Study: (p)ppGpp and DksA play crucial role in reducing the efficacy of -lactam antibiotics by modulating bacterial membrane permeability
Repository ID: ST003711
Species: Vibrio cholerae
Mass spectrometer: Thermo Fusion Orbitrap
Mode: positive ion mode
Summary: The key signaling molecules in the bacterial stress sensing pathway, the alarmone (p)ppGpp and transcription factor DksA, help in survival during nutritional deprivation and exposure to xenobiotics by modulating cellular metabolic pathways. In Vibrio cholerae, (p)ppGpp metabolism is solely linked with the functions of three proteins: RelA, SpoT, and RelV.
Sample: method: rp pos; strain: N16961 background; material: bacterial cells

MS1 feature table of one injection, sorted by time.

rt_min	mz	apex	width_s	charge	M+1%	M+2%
1.25	184.9856	7.7e3	19	-	-	-
1.25	128.1152	7.6e3	203	-	-	-
1.25	158.0029	7.1e3	32	-	-	-
1.25	128.0193	5.0e3	9	-	-	-
1.28	320.3160	2.1e4	112	-	-	-
1.28	176.0554	1.9e4	11	-	-	-
1.28	193.0287	9.8e3	21	-	-	-
1.28	271.0900	9.0e3	12	-	-	-
1.28	129.0543	7.8e3	67	-	-	-
1.28	217.1071	7.3e3	81	-	-	-
1.31	141.9587	4.0e4	340	-	-	-
1.31	125.0382	2.2e4	34	-	-	-
1.31	217.0819	1.6e4	12	-	-	-
1.31	306.3003	1.5e4	105	-	-	-
1.31	286.0898	1.3e4	11	-	-	-
1.31	198.0373	1.3e4	18	-	-	-
1.31	357.0670	8.7e3	186	-	-	-
1.31	169.0860	8.5e3	159	-	-	-
1.31	265.2163	4.2e3	16	-	-	-
1.34	172.9770	1.8e4	58	-	-	-
1.34	183.1744	1.7e4	434	-	-	-
1.34	398.2903	1.1e4	7	-	-	-
1.34	332.2797	7.0e3	19	-	-	-
1.34	199.1077	6.8e3	18	-	-	-
1.34	235.1540	6.2e3	39	-	-	-
1.34	184.0581	6.1e3	23	-	-	-
1.34	189.1122	5.8e3	9	-	-	-
1.34	382.1723	5.2e3	11	-	-	-
1.34	181.0711	5.1e3	14	-	-	-
1.34	203.1067	4.5e3	23	-	-	-
1.37	168.0655	3.1e4	14	-	-	-
1.37	330.0731	2.5e4	12	-	-	-
1.37	113.0234	7.3e3	163	-	-	-
1.37	236.0765	6.4e3	11	-	-	-
1.37	247.2268	5.8e3	23	-	-	-
1.37	163.0390	5.6e3	14	-	-	-
1.37	594.1584	5.6e3	16	-	-	-
1.37	138.0550	5.1e3	18	-	-	-
1.37	304.1140	5.1e3	12	-	-	-
1.40	148.0427	1.4e4	9	-	-	-
1.40	171.1016	1.0e4	119	-	-	-
1.40	276.1079	6.5e3	11	-	-	-
1.40	433.2041	5.0e3	11	-	-	-
1.40	95.0605	4.8e3	14	-	-	-
1.43	104.0530	4.2e4	9	-	-	-
1.43	131.0340	3.0e4	11	-	-	-
1.43	680.1100	2.2e4	18	-	-	-
1.43	85.0649	2.1e4	189	-	-	-
1.43	163.0182	1.6e4	159	-	-	-
1.43	172.0403	1.0e4	7	-	-	-
1.43	137.0598	9.9e3	248	-	-	-
1.43	289.1508	7.5e3	9	-	-	-
1.43	213.1486	6.8e3	193	-	-	-
1.43	158.0448	4.9e3	16	-	-	-
1.43	464.1307	4.6e3	16	-	-	-
1.46	251.0697	1.2e4	11	-	-	-
1.46	232.9969	1.1e4	9	-	-	-
1.46	221.0845	8.3e3	164	-	-	-
1.46	177.0071	6.6e3	67	-	-	-
1.46	225.1486	5.1e3	19	-	-	-
1.49	169.1223	1.7e4	420	-	-	-
1.49	241.1798	6.1e3	44	-	-	-
1.52	249.1850	1.9e4	161	-	-	-
1.52	225.1845	6.3e3	7	-	-	-
1.52	140.0321	5.5e3	9	-	-	-
1.52	172.1413	5.5e3	19	-	-	-
1.52	404.1272	4.7e3	7	-	-	-
1.52	93.0128	4.4e3	21	-	-	-
1.55	205.0707	3.2e4	11	-	-	-
1.55	187.0601	2.3e4	11	-	-	-
1.55	240.1078	2.2e4	9	-	-	-
1.55	220.0816	2.2e4	14	-	-	-
1.55	136.9532	1.6e4	19	-	-	-
1.55	307.0338	7.8e3	11	-	-	-
1.55	193.1222	7.6e3	18	-	-	-
1.55	179.1066	5.7e3	48	-	-	-
1.55	143.0816	5.7e3	14	-	-	-
1.55	158.0812	5.5e3	53	-	-	-
1.55	142.1308	4.9e3	18	-	-	-
1.55	153.0546	4.6e3	83	-	-	-
1.58	224.0778	2.6e4	18	-	-	-
1.58	79.0544	1.0e4	99	-	-	-
1.58	298.0861	9.5e3	196	-	-	-
1.58	323.0062	5.6e3	7	-	-	-
1.58	267.2319	4.4e3	14	-	-	-
1.61	210.0608	2.3e4	14	-	-	-
1.61	381.1017	2.3e4	7	-	-	-
1.61	141.0910	1.4e4	16	-	-	-
1.61	291.9513	9.3e3	12	-	-	-
1.61	110.1046	8.4e3	232	-	-	-
1.61	159.0652	7.1e3	156	-	-	-
1.61	74.0683	6.4e3	159	-	-	-
1.61	173.0797	4.9e3	28	-	-	-
1.61	141.0659	4.6e3	18	-	-	-
1.61	91.0544	3.9e3	18	-	-	-
1.64	138.0429	4.8e4	11	-	-	-
1.64	433.2787	1.7e4	11	-	-	-
1.64	274.0815	1.5e4	7	-	-	-
1.64	296.0635	1.4e4	7	-	-	-
1.64	281.0512	1.4e4	179	-	-	-
